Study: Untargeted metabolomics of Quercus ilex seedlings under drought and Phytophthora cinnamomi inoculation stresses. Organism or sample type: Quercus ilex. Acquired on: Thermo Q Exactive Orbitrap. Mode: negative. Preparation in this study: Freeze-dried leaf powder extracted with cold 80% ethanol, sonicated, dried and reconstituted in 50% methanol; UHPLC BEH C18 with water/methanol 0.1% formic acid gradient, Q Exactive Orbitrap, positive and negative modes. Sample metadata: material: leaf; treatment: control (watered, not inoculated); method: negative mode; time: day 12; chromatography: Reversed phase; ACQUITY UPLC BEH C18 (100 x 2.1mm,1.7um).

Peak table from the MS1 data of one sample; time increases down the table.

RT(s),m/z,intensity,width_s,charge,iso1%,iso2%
223,497.1299,6.0e5,9,-,-,-
223,315.0721,5.5e5,4,-,-,-
223,723.1558,5.4e5,10,1,36,-
224,429.1035,2.5e6,4,1,19,-
224,419.1194,2.1e6,4,1,20,-
224,383.0980,1.6e6,4,1,17,-
224,663.1354,8.7e5,7,2,74,-
224,343.1030,8.1e5,4,-,-,-
224,173.0089,8.0e5,4,-,-,-
224,753.1301,5.9e5,4,1,30,-
224,481.1714,5.3e5,3,-,-,-
225,576.1262,3.6e6,5,2,50,-
225,691.1278,3.2e6,5,1,32,-
225,645.1223,3.1e6,9,1,36,9
225,575.1192,2.7e6,8,-,-,-
225,613.1116,2.2e6,5,1,35,33
225,483.0778,1.9e6,4,1,21,-
225,203.0825,1.9e6,3,1,11,-
225,695.0706,1.1e6,9,1,47,-
225,443.1769,7.1e5,4,-,-,-
225,247.1184,6.8e5,3,-,-,-
225,621.1251,5.1e5,8,1,31,-
225,533.0563,5.0e5,7,2,52,-
226,169.0141,3.3e6,5,1,9,-
226,707.1610,1.8e6,5,1,37,10
226,528.0356,8.4e5,5,2,36,-
226,892.1409,7.8e5,4,2,79,-
226,224.0562,5.6e5,3,-,-,-
226,573.1039,4.9e5,5,1,40,-
227,181.0505,2.4e6,4,-,-,-
227,451.1243,2.3e6,4,1,26,-
227,664.0703,1.4e6,6,2,64,-
227,933.0635,9.6e5,7,2,105,-
227,255.0508,7.0e5,3,-,-,-
227,725.2079,4.8e5,4,-,-,-
228,751.1514,4.7e6,4,1,41,16
228,112.9815,1.7e6,9,-,-,-
228,417.1037,1.7e6,3,1,21,-
228,963.1752,1.5e6,3,1,46,15
228,739.1877,1.4e6,6,1,40,15
228,887.1810,7.2e5,3,1,40,-
228,96.1364,5.4e5,4,-,-,-
228,96.1345,5.3e5,4,-,-,-
228,863.1829,5.0e5,4,-,-,-
228,137.0242,3.6e6,3,1,17,-
228,720.1587,3.4e6,7,2,83,-
228,624.0753,3.2e6,4,2,62,-
228,652.0581,1.6e6,5,2,58,-
228,614.0608,1.3e6,4,2,61,-
228,677.1504,1.1e6,5,1,28,-
228,587.0571,1.1e6,4,2,69,-
228,475.0336,6.9e5,4,2,44,-
228,313.0563,5.4e5,4,-,-,-
229,158.0821,1.5e6,4,-,-,-
229,299.0769,6.3e5,4,-,-,-
229,108.0215,4.9e5,5,-,-,-
230,353.0487,3.2e6,4,1,15,-
230,571.1301,2.1e6,3,-,-,-
230,399.0546,9.5e5,5,1,11,-
230,384.9865,9.5e5,3,-,-,-
230,359.0982,8.4e5,4,-,-,-
230,405.0203,6.8e5,4,-,-,-
231,183.0661,1.7e6,4,-,-,-
231,217.1080,1.1e6,3,-,-,-
231,301.1038,8.7e5,4,-,-,-
231,307.1032,6.8e5,4,-,-,-
231,407.0979,5.8e5,4,-,-,-
231,263.1135,5.0e5,3,-,-,-
231,345.1188,4.9e5,3,-,-,-
232,467.0359,3.1e6,5,2,50,-
232,721.1387,2.9e6,4,1,42,-
232,371.0980,1.2e6,4,-,-,-
232,935.0795,8.6e5,5,1,52,-
232,864.6922,5.8e5,11,-,-,-
233,725.1721,3.4e6,8,1,38,-
233,183.0297,7.4e5,4,-,-,-
233,343.1031,7.2e5,4,-,-,-
233,78.9590,2.6e6,16,-,-,-
233,633.0730,2.5e6,4,1,33,-
233,112.9815,1.8e6,16,-,-,-
233,401.1086,1.5e6,3,1,18,-
233,316.0327,9.0e5,4,2,33,-
233,383.1193,7.6e5,4,-,-,-
233,435.0928,6.8e5,4,-,-,-
234,651.0508,3.9e6,6,2,63,-
234,723.1559,2.0e6,5,1,46,-
234,601.0545,1.9e6,6,2,59,-
234,389.0876,1.6e6,4,1,22,-
234,359.0768,7.0e5,4,-,-,-
234,707.1610,5.6e5,5,1,42,-
235,309.1189,3.7e6,3,1,12,-
235,591.1142,3.7e6,4,1,34,-
235,613.0532,3.3e6,6,2,58,-
235,112.9823,1.8e6,12,-,-,-
235,662.0417,9.0e5,6,2,57,-
235,661.1563,7.8e5,5,1,29,-
235,259.0586,5.6e5,3,-,-,-
236,241.0716,7.2e5,3,-,-,-
236,361.1139,5.0e5,4,-,-,-
237,746.0938,3.9e6,6,2,82,-
